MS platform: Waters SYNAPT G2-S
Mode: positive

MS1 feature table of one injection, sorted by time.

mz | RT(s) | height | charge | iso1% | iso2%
173.0782 | 628 | 1.0e3 | - | - | -
359.2383 | 628 | 5.5e2 | - | - | -
802.2444 | 628 | 2.8e2 | - | - | -
261.1303 | 633 | 1.6e3 | - | - | -
290.8822 | 633 | 1.2e3 | - | - | -
217.1542 | 633 | 1.1e3 | - | - | -
462.8175 | 633 | 1.0e3 | - | - | -
422.8821 | 633 | 9.5e2 | 3 | 63 | -
332.8938 | 633 | 7.9e2 | - | - | -
467.2437 | 633 | 5.9e2 | - | - | -
441.2982 | 633 | 5.3e2 | - | - | -
400.1151 | 636 | 1.2e3 | - | - | -
386.1180 | 636 | 1.0e3 | - | - | -
159.0762 | 636 | 7.1e2 | - | - | -
379.1935 | 636 | 7.1e2 | - | - | -
335.1670 | 636 | 6.5e2 | - | - | -
292.9582 | 636 | 5.6e2 | - | - | -
429.3139 | 636 | 3.7e2 | - | - | -
364.0936 | 640 | 1.6e3 | - | - | -
336.0863 | 640 | 1.6e3 | - | - | -
363.0870 | 640 | 1.5e3 | - | - | -
305.0838 | 640 | 1.3e3 | - | - | -
302.0727 | 640 | 1.3e3 | - | - | -
762.2056 | 640 | 1.0e3 | - | - | -
365.2752 | 640 | 9.4e2 | - | - | -
426.1114 | 640 | 9.4e2 | - | - | -
290.1811 | 640 | 9.1e2 | - | - | -
280.9963 | 640 | 8.2e2 | - | - | -
203.1385 | 640 | 8.2e2 | - | - | -
261.0348 | 640 | 7.2e2 | - | - | -
225.0354 | 640 | 7.0e2 | - | - | -
241.0692 | 640 | 5.5e2 | - | - | -
209.2010 | 640 | 4.6e2 | - | - | -
393.2070 | 640 | 4.5e2 | - | - | -
119.0080 | 645 | 1.5e3 | - | - | -
109.0287 | 645 | 1.4e3 | - | - | -
180.0862 | 645 | 1.1e3 | - | - | -
688.1903 | 645 | 9.4e2 | - | - | -
799.2425 | 645 | 8.6e2 | - | - | -
271.0801 | 645 | 8.4e2 | - | - | -
349.1806 | 645 | 5.9e2 | - | - | -
365.8864 | 645 | 5.0e2 | - | - | -
218.1076 | 645 | 4.3e2 | - | - | -
306.1179 | 645 | 4.2e2 | - | - | -
285.3338 | 645 | 4.0e2 | - | - | -
335.1248 | 648 | 9.3e2 | - | - | -
144.0483 | 648 | 5.3e2 | - | - | -
365.2694 | 648 | 5.1e2 | - | - | -
300.2016 | 648 | 4.2e2 | - | - | -
215.1252 | 648 | 4.0e2 | - | - | -
473.3439 | 648 | 3.4e2 | - | - | -
180.8943 | 653 | 1.3e3 | - | - | -
203.0524 | 653 | 1.2e3 | - | - | -
413.2653 | 653 | 1.2e3 | - | - | -
178.0585 | 653 | 1.1e3 | - | - | -
204.9125 | 653 | 1.1e3 | - | - | -
241.2346 | 653 | 7.7e2 | - | - | -
229.1192 | 653 | 6.6e2 | - | - | -
132.0773 | 653 | 5.6e2 | - | - | -
271.1514 | 653 | 5.3e2 | - | - | -
324.3259 | 653 | 5.0e2 | - | - | -
206.6543 | 653 | 4.5e2 | - | - | -
186.1059 | 653 | 4.0e2 | - | - | -
261.1092 | 653 | 3.6e2 | - | - | -
305.1578 | 656 | 1.6e3 | - | - | -
273.1666 | 656 | 1.5e3 | - | - | -
613.1799 | 656 | 7.5e2 | - | - | -
250.1287 | 656 | 6.2e2 | - | - | -
838.2245 | 656 | 5.2e2 | - | - | -
323.1940 | 656 | 5.1e2 | - | - | -
204.1133 | 656 | 4.2e2 | - | - | -
126.0546 | 656 | 4.0e2 | - | - | -
356.8557 | 661 | 5.7e2 | - | - | -
181.1334 | 661 | 3.7e2 | - | - | -
179.1172 | 661 | 3.5e2 | - | - | -
111.0749 | 665 | 7.9e2 | - | - | -
334.3370 | 665 | 6.1e2 | - | - | -
310.1487 | 665 | 5.9e2 | - | - | -
836.2528 | 665 | 5.7e2 | - | - | -
371.2250 | 665 | 4.8e2 | - | - | -
414.2684 | 665 | 4.6e2 | - | - | -
223.0636 | 665 | 3.6e2 | - | - | -
166.1594 | 665 | 3.2e2 | - | - | -
745.8780 | 665 | 3.1e2 | - | - | -
298.0965 | 668 | 1.6e3 | - | - | -
133.0860 | 668 | 9.0e2 | - | - | -
240.2662 | 668 | 6.8e2 | - | - | -
195.1125 | 668 | 5.6e2 | - | - | -
322.2114 | 668 | 5.5e2 | - | - | -
370.1971 | 668 | 5.0e2 | - | - | -
248.1629 | 668 | 4.6e2 | - | - | -
801.2479 | 668 | 4.6e2 | - | - | -
210.1845 | 668 | 4.5e2 | - | - | -
187.1443 | 668 | 3.9e2 | - | - | -
251.0457 | 668 | 3.3e2 | - | - | -
340.1592 | 673 | 1.3e3 | - | - | -
209.1722 | 673 | 1.2e3 | - | - | -
266.9983 | 673 | 7.6e2 | - | - | -
206.1179 | 673 | 6.7e2 | - | - | -
178.1439 | 673 | 4.7e2 | - | - | -
401.2346 | 673 | 4.3e2 | - | - | -
348.1567 | 673 | 4.1e2 | - | - | -
763.2013 | 673 | 3.7e2 | - | - | -
369.3830 | 673 | 3.5e2 | - | - | -
152.0709 | 673 | 2.4e2 | - | - | -
224.1301 | 676 | 8.9e2 | - | - | -
226.1437 | 676 | 8.3e2 | - | - | -
235.9121 | 676 | 4.2e2 | - | - | -
180.1027 | 676 | 3.8e2 | - | - | -
457.2702 | 676 | 3.7e2 | - | - | -
170.0810 | 676 | 2.8e2 | - | - | -
723.5104 | 676 | 2.6e2 | - | - | -
628.3907 | 681 | 7.8e2 | - | - | -
407.2280 | 681 | 5.9e2 | - | - | -
290.1726 | 681 | 5.7e2 | - | - | -
280.1377 | 681 | 5.5e2 | - | - | -
255.1327 | 681 | 5.5e2 | - | - | -
503.1044 | 681 | 5.0e2 | - | - | -
170.1369 | 681 | 4.8e2 | - | - | -
415.2526 | 681 | 4.0e2 | - | - | -
148.0962 | 681 | 3.6e2 | - | - | -
149.0967 | 681 | 3.1e2 | - | - | -
530.2711 | 685 | 1.5e3 | - | - | -
160.9013 | 685 | 1.1e3 | - | - | -
356.1892 | 685 | 8.6e2 | - | - | -
342.0170 | 685 | 6.2e2 | - | - | -
309.2197 | 685 | 5.7e2 | - | - | -
371.0635 | 685 | 4.8e2 | - | - | -
211.9122 | 685 | 3.8e2 | - | - | -
209.0124 | 685 | 3.6e2 | - | - | -
608.3832 | 685 | 2.9e2 | - | - | -
380.2934 | 685 | 2.8e2 | - | - | -
751.2328 | 689 | 7.4e2 | - | - | -
237.1607 | 689 | 5.3e2 | - | - | -
173.1288 | 689 | 4.3e2 | - | - | -
241.2355 | 689 | 4.3e2 | - | - | -
764.2179 | 689 | 4.2e2 | - | - | -
306.3057 | 689 | 3.7e2 | - | - | -
242.2834 | 689 | 3.4e2 | - | - | -
340.1973 | 693 | 1.1e3 | - | - | -
192.1228 | 693 | 1.0e3 | - | - | -
246.1553 | 693 | 8.1e2 | - | - | -
176.8747 | 693 | 7.8e2 | - | - | -
221.0840 | 693 | 6.0e2 | - | - | -
307.2008 | 693 | 5.5e2 | - | - | -
354.1731 | 693 | 5.3e2 | - | - | -
343.0148 | 693 | 5.1e2 | - | - | -
111.0921 | 693 | 4.9e2 | - | - | -
195.1581 | 693 | 4.6e2 | - | - | -
137.0455 | 693 | 4.5e2 | - | - | -
325.2115 | 693 | 4.3e2 | - | - | -
371.3239 | 693 | 3.9e2 | - | - | -
219.1866 | 693 | 3.9e2 | - | - | -
431.0879 | 693 | 3.4e2 | - | - | -
476.3050 | 693 | 3.3e2 | - | - | -
231.2503 | 693 | 3.1e2 | - | - | -
196.8689 | 693 | 3.0e2 | - | - | -
222.1700 | 693 | 2.8e2 | - | - | -
309.2168 | 696 | 9.4e2 | - | - | -
170.0927 | 696 | 8.7e2 | - | - | -
297.2144 | 696 | 8.5e2 | - | - | -
283.1757 | 696 | 5.5e2 | - | - | -
282.1586 | 696 | 4.8e2 | - | - | -
187.1262 | 696 | 3.1e2 | - | - | -
365.2784 | 696 | 2.5e2 | - | - | -
233.1641 | 696 | 2.1e2 | - | - | -
156.1021 | 701 | 1.2e3 | - | - | -
209.1661 | 701 | 8.3e2 | - | - | -
294.2060 | 701 | 6.2e2 | - | - | -
177.1122 | 701 | 5.9e2 | - | - | -
195.1130 | 701 | 4.8e2 | - | - | -
838.2363 | 701 | 4.7e2 | - | - | -
309.1873 | 701 | 3.9e2 | - | - | -
293.1707 | 701 | 3.9e2 | - | - | -
178.1229 | 701 | 3.9e2 | - | - | -
334.3337 | 701 | 3.8e2 | - | - | -
324.9845 | 701 | 3.3e2 | - | - | -
457.1677 | 705 | 1.0e3 | - | - | -
458.4718 | 705 | 6.5e2 | - | - | -
248.1604 | 705 | 5.2e2 | - | - | -
225.1447 | 705 | 3.9e2 | - | - | -
253.1891 | 705 | 3.5e2 | - | - | -
613.1908 | 705 | 2.7e2 | - | - | -
429.0876 | 709 | 1.4e3 | - | - | -
721.5109 | 709 | 1.3e3 | - | - | -
762.1990 | 709 | 7.8e2 | 1 | 73 | -
520.3319 | 709 | 4.9e2 | - | - | -
119.0882 | 709 | 3.9e2 | - | - | -
268.9779 | 709 | 3.9e2 | - | - | -
459.4754 | 709 | 3.7e2 | - | - | -
400.9838 | 709 | 3.6e2 | - | - | -
600.4633 | 709 | 2.9e2 | - | - | -
145.0985 | 709 | 2.9e2 | - | - | -
445.1206 | 709 | 2.0e2 | - | - | -
429.0924 | 713 | 1.5e3 | - | - | -
124.0872 | 713 | 1.3e3 | - | - | -
566.1929 | 713 | 1.1e3 | - | - | -
252.1702 | 713 | 8.5e2 | - | - | -
437.1528 | 713 | 8.2e2 | - | - | -
429.2375 | 713 | 7.1e2 | - | - | -
130.0504 | 713 | 6.9e2 | - | - | -
667.1678 | 713 | 6.8e2 | - | - | -
252.1949 | 713 | 5.6e2 | - | - | -
556.4395 | 713 | 5.0e2 | - | - | -
371.0990 | 713 | 4.3e2 | - | - | -
538.1638 | 713 | 4.3e2 | - | - | -
154.0864 | 713 | 4.1e2 | - | - | -
212.9876 | 713 | 3.9e2 | - | - | -
208.1316 | 713 | 3.7e2 | - | - | -
308.2328 | 713 | 3.6e2 | - | - | -
664.4619 | 718 | 4.5e2 | - | - | -
306.3077 | 718 | 4.4e2 | - | - | -
239.1487 | 718 | 4.2e2 | - | - | -
151.8617 | 718 | 4.2e2 | - | - | -
212.1637 | 718 | 4.1e2 | - | - | -
338.1422 | 718 | 3.8e2 | - | - | -
506.3148 | 718 | 3.8e2 | - | - | -
293.1347 | 718 | 3.0e2 | - | - | -
189.1622 | 718 | 2.5e2 | - | - | -
312.1654 | 721 | 1.2e3 | - | - | -
512.4117 | 721 | 6.0e2 | - | - | -
752.2308 | 721 | 4.0e2 | - | - | -
236.1496 | 721 | 3.3e2 | - | - | -
256.2629 | 721 | 2.4e2 | - | - | -
166.0878 | 721 | 2.2e2 | - | - | -
327.1994 | 725 | 7.5e2 | - | - | -
121.0399 | 725 | 6.9e2 | - | - | -
371.2290 | 725 | 5.5e2 | - | - | -
164.1057 | 725 | 4.3e2 | - | - | -
195.1851 | 725 | 4.1e2 | - | - | -
254.1390 | 725 | 3.6e2 | - | - | -
157.0435 | 725 | 2.9e2 | - | - | -
153.8604 | 725 | 2.7e2 | - | - | -
308.1852 | 729 | 1.4e3 | - | - | -
216.9287 | 729 | 4.9e2 | - | - | -
280.1900 | 729 | 4.7e2 | - | - | -
182.1898 | 729 | 4.5e2 | - | - | -
316.9789 | 729 | 3.9e2 | - | - | -
298.1482 | 729 | 3.7e2 | - | - | -
214.1355 | 729 | 3.6e2 | - | - | -
277.1884 | 729 | 2.9e2 | - | - | -
309.1667 | 729 | 2.9e2 | - | - | -
710.2080 | 729 | 2.9e2 | - | - | -
251.0471 | 729 | 2.5e2 | - | - | -
134.1179 | 733 | 1.2e3 | - | - | -
195.1558 | 733 | 5.4e2 | - | - | -
197.1287 | 733 | 3.4e2 | - | - | -
145.0988 | 733 | 2.4e2 | - | - | -
612.1831 | 738 | 1.7e3 | - | - | -
472.1780 | 738 | 7.7e2 | - | - | -
206.0343 | 738 | 5.9e2 | - | - | -
445.2606 | 738 | 5.4e2 | - | - | -
283.1726 | 738 | 5.0e2 | - | - | -
480.7749 | 738 | 5.0e2 | - | - | -
381.2509 | 738 | 4.5e2 | - | - | -
163.0756 | 738 | 4.4e2 | - | - | -
348.1555 | 738 | 3.5e2 | - | - | -
170.1181 | 738 | 3.3e2 | - | - | -
184.1691 | 738 | 2.8e2 | - | - | -
297.1440 | 741 | 1.5e3 | - | - | -
504.1883 | 741 | 1.1e3 | - | - | -
210.1573 | 741 | 8.8e2 | - | - | -
375.0965 | 741 | 8.5e2 | - | - | -
241.2361 | 741 | 6.7e2 | - | - | -
542.1460 | 741 | 6.3e2 | - | - | -
371.1032 | 741 | 5.4e2 | - | - | -
303.1745 | 741 | 5.4e2 | - | - | -
786.5927 | 741 | 4.0e2 | - | - | -
102.0555 | 741 | 3.9e2 | - | - | -
595.1471 | 746 | 1.5e3 | - | - | -
343.2944 | 746 | 8.7e2 | - | - | -
357.0676 | 746 | 8.1e2 | - | - | -
130.0506 | 746 | 8.1e2 | - | - | -
129.1031 | 746 | 6.2e2 | - | - | -
247.0627 | 746 | 6.1e2 | - | - | -
357.2172 | 746 | 5.1e2 | - | - | -
125.1126 | 746 | 4.3e2 | - | - | -
787.6607 | 746 | 2.9e2 | - | - | -
663.1532 | 749 | 1.2e3 | - | - | -
297.2176 | 749 | 7.7e2 | - | - | -
210.1563 | 749 | 7.0e2 | - | - | -
105.0337 | 749 | 3.7e2 | - | - | -
212.2006 | 749 | 3.4e2 | - | - | -
242.2837 | 749 | 3.2e2 | - | - | -
182.0806 | 749 | 2.8e2 | - | - | -
328.6948 | 753 | 1.6e3 | 2 | 57 | -
299.0191 | 753 | 9.4e2 | - | - | -
371.3254 | 753 | 5.2e2 | - | - | -
327.0765 | 753 | 4.7e2 | - | - | -
786.6027 | 753 | 4.3e2 | - | - | -
182.1171 | 753 | 3.4e2 | - | - | -
135.0806 | 753 | 3.3e2 | - | - | -
356.9873 | 753 | 3.3e2 | - | - | -
801.2399 | 753 | 2.8e2 | - | - | -
306.3072 | 753 | 2.8e2 | - | - | -
296.2950 | 758 | 5.8e2 | - | - | -
253.1433 | 758 | 3.8e2 | - | - | -
173.1303 | 758 | 3.6e2 | - | - | -
399.2482 | 758 | 3.4e2 | - | - | -
407.3332 | 758 | 3.1e2 | - | - | -
400.9843 | 758 | 2.7e2 | - | - | -
153.8596 | 758 | 2.6e2 | - | - | -
601.3325 | 761 | 1.5e3 | 1 | 36 | -
192.1386 | 761 | 4.4e2 | - | - | -
328.2088 | 761 | 4.4e2 | - | - | -
750.5189 | 761 | 4.2e2 | - | - | -
178.1232 | 761 | 3.5e2 | - | - | -
261.1951 | 761 | 2.6e2 | - | - | -
722.5049 | 766 | 8.5e2 | - | - | -
427.3870 | 766 | 4.1e2 | - | - | -
192.1222 | 766 | 3.7e2 | - | - | -
415.2500 | 766 | 2.8e2 | - | - | -
250.0931 | 769 | 1.3e3 | - | - | -
210.0888 | 769 | 1.2e3 | - | - | -
399.1419 | 769 | 7.4e2 | - | - | -
298.1881 | 769 | 6.0e2 | - | - | -
195.0141 | 769 | 5.6e2 | - | - | -
312.1646 | 769 | 4.8e2 | - | - | -
234.1852 | 769 | 4.7e2 | - | - | -
206.1379 | 769 | 4.0e2 | - | - | -
171.9771 | 769 | 3.2e2 | - | - | -
451.3606 | 769 | 2.8e2 | - | - | -
159.1156 | 769 | 2.6e2 | - | - | -
148.0975 | 769 | 2.6e2 | - | - | -
403.0696 | 769 | 2.3e2 | - | - | -
206.0552 | 774 | 6.9e2 | - | - | -
122.9566 | 774 | 4.1e2 | - | - | -
239.1133 | 774 | 4.0e2 | - | - | -
181.1337 | 774 | 3.8e2 | - | - | -
219.1874 | 774 | 3.5e2 | - | - | -
698.3887 | 774 | 2.9e2 | - | - | -
369.3830 | 774 | 2.9e2 | - | - | -
118.0653 | 774 | 2.7e2 | - | - | -
264.1947 | 774 | 2.3e2 | - | - | -
158.9518 | 778 | 7.6e2 | - | - | -
375.0995 | 778 | 7.5e2 | - | - | -
146.9814 | 778 | 6.9e2 | - | - | -
120.9822 | 778 | 4.6e2 | - | - | -
752.2366 | 778 | 3.6e2 | - | - | -
133.1017 | 778 | 2.4e2 | - | - | -
268.2629 | 781 | 1.7e3 | - | - | -
307.0475 | 781 | 7.2e2 | - | - | -
127.0731 | 781 | 6.5e2 | - | - | -
359.1237 | 781 | 6.2e2 | - | - | -
357.2075 | 781 | 4.9e2 | - | - | -
151.8618 | 781 | 4.0e2 | - | - | -
462.2888 | 781 | 3.6e2 | - | - | -
363.3085 | 781 | 3.5e2 | - | - | -
285.0026 | 781 | 3.4e2 | - | - | -
354.2833 | 781 | 2.9e2 | - | - | -
292.1922 | 781 | 2.4e2 | - | - | -
160.9013 | 786 | 4.6e2 | - | - | -
495.0219 | 786 | 4.1e2 | - | - | -
837.2464 | 786 | 4.0e2 | - | - | -
139.1232 | 786 | 3.8e2 | - | - | -
209.2009 | 786 | 3.5e2 | - | - | -
179.1187 | 786 | 3.1e2 | - | - | -
342.0191 | 789 | 5.0e2 | - | - | -
125.0599 | 789 | 4.5e2 | - | - | -
165.0886 | 789 | 4.3e2 | - | - | -
196.1334 | 789 | 3.4e2 | - | - | -
130.0862 | 794 | 4.6e2 | - | - | -
251.0457 | 794 | 4.0e2 | - | - | -
195.1857 | 794 | 3.8e2 | - | - | -
432.2778 | 794 | 3.7e2 | - | - | -
208.1315 | 794 | 3.4e2 | - | - | -
305.1852 | 794 | 3.2e2 | - | - | -
107.0866 | 794 | 3.2e2 | - | - | -
149.0952 | 794 | 2.9e2 | - | - | -
710.2038 | 794 | 2.9e2 | - | - | -
166.1073 | 798 | 1.6e3 | - | - | -
721.5116 | 798 | 9.8e2 | - | - | -
233.9547 | 798 | 6.6e2 | - | - | -
227.1815 | 798 | 6.4e2 | - | - | -
401.2375 | 798 | 6.3e2 | - | - | -
195.1220 | 798 | 5.6e2 | - | - | -
174.9722 | 798 | 4.5e2 | - | - | -
239.1471 | 798 | 4.3e2 | - | - | -
248.1612 | 798 | 3.5e2 | - | - | -
343.0141 | 798 | 2.9e2 | - | - | -
210.1118 | 798 | 2.8e2 | - | - | -
345.0774 | 802 | 9.0e2 | - | - | -
751.2204 | 802 | 6.1e2 | - | - | -
192.1221 | 802 | 3.3e2 | - | - | -
281.1885 | 802 | 3.2e2 | - | - | -
296.1696 | 806 | 9.2e2 | - | - | -
297.2161 | 806 | 8.3e2 | - | - | -
151.0971 | 806 | 4.9e2 | - | - | -
237.1587 | 806 | 4.8e2 | - | - | -
182.1177 | 806 | 3.2e2 | - | - | -
137.0462 | 806 | 2.2e2 | - | - | -
240.9649 | 809 | 9.2e2 | - | - | -
664.4501 | 809 | 8.2e2 | - | - | -
468.3875 | 809 | 6.4e2 | - | - | -
323.1970 | 809 | 5.9e2 | - | - | -
252.1957 | 809 | 4.5e2 | - | - | -
476.3038 | 809 | 3.9e2 | - | - | -
254.1387 | 809 | 3.8e2 | - | - | -
153.8604 | 809 | 3.2e2 | - | - | -
365.0502 | 809 | 3.0e2 | - | - | -
